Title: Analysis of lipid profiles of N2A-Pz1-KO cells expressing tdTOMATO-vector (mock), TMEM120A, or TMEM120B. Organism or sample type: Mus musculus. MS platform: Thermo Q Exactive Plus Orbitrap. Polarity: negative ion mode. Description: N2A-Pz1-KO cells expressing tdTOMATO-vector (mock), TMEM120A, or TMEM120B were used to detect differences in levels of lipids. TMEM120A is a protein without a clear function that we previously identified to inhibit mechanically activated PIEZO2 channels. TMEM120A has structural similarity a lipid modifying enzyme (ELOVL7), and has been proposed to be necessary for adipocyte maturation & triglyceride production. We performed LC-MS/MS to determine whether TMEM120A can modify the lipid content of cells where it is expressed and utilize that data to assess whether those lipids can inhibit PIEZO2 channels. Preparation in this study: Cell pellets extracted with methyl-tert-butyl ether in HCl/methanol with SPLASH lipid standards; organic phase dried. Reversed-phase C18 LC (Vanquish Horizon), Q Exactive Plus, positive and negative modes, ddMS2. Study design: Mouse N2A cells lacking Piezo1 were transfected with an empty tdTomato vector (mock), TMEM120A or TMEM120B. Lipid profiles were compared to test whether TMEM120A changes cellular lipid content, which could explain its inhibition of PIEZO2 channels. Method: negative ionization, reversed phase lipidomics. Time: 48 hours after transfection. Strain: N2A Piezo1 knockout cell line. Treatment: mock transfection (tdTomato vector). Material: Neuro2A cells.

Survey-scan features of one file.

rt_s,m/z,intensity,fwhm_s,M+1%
771,457.426,5.1e4,3,-
772,835.307,1.0e5,10,-
772,257.240,9.0e4,7,-
772,569.453,7.0e4,12,-
772,837.281,5.3e4,10,-
772,884.717,4.6e4,7,-
772,239.060,4.4e4,10,-
772,734.932,2.7e5,10,-
772,225.150,5.8e4,40,-
772,852.564,5.2e4,12,-
773,749.537,1.6e5,9,-
773,631.471,8.9e4,5,-
773,929.558,7.8e4,13,62
773,255.160,6.8e4,4,-
773,389.295,5.2e4,3,-
773,832.532,4.9e4,7,-
773,823.592,4.5e4,5,-
773,735.480,4.2e4,5,-
773,812.545,3.2e5,6,-
773,943.513,9.2e4,10,-
773,461.342,8.6e4,13,-
773,794.536,7.1e4,18,-
773,970.531,6.9e4,12,-
773,379.358,6.5e4,23,-
773,327.180,6.3e4,20,-
773,936.572,4.7e4,3,-
774,351.327,2.8e5,16,31
774,660.460,1.2e5,12,-
774,567.482,6.8e4,12,-
774,896.576,6.6e4,12,-
774,934.298,5.7e4,24,-
774,459.367,8.8e4,9,-
774,672.469,8.2e4,20,-
774,787.652,6.5e4,13,-
774,445.368,6.4e4,8,-
774,458.370,5.6e4,11,-
774,903.560,5.5e4,10,-
774,1131.561,5.3e4,9,-
774,369.337,4.8e4,17,-
774,349.311,4.7e4,9,-
774,264.160,4.6e4,16,-
774,277.144,4.4e4,6,-
774,457.351,4.3e4,3,-
775,825.568,8.8e4,13,-
775,298.156,6.2e4,42,-
775,623.598,4.6e4,6,-
775,860.612,5.0e4,7,-
775,280.236,4.3e4,8,-
775,496.973,4.3e4,7,-
775,971.534,4.1e4,7,-
776,786.648,1.2e5,11,-
776,938.516,1.0e5,12,49
776,721.483,9.2e4,17,-
776,707.549,7.8e4,7,47
776,955.557,4.6e4,10,-
776,201.077,4.2e4,4,-
776,813.567,4.1e4,11,-
776,722.535,2.1e5,10,44
776,372.316,1.8e5,11,31
776,845.558,1.0e5,15,62
776,415.360,5.8e4,15,-
776,935.568,5.6e4,10,-
776,752.538,5.2e4,10,-
776,415.326,4.7e4,5,-
776,512.985,4.4e4,10,-
777,371.316,9.2e4,10,-
777,890.516,9.1e4,8,-
777,627.568,7.6e4,13,-
777,894.550,4.8e4,3,-
777,416.022,4.8e4,9,-
777,736.437,4.7e4,4,-
777,303.233,4.2e4,3,-
777,797.536,2.8e5,10,52
777,416.323,2.3e5,10,24
777,920.633,1.5e5,5,-
777,1135.711,1.4e5,6,74
777,993.572,1.3e5,11,69
777,407.283,1.3e5,10,-
777,290.969,6.9e4,22,-
777,475.301,6.3e4,8,-
777,347.272,6.0e4,7,-
777,389.308,5.3e4,6,-
777,944.516,4.4e4,8,-
778,822.560,2.5e5,12,25
778,499.400,2.2e5,11,-
778,948.583,1.3e5,13,60
778,857.556,1.3e5,7,-
778,734.477,8.4e4,11,66
778,791.556,6.5e4,15,-
778,253.144,5.6e4,20,-
778,427.360,5.6e4,13,-
778,595.567,5.2e4,11,-
778,804.541,4.6e4,26,-
778,375.308,9.5e4,10,-
778,257.240,8.4e4,10,-
778,267.144,7.7e4,23,-
778,433.332,6.4e4,11,-
778,729.470,5.5e4,11,-
778,313.164,5.2e4,16,-
778,833.293,4.5e4,6,-
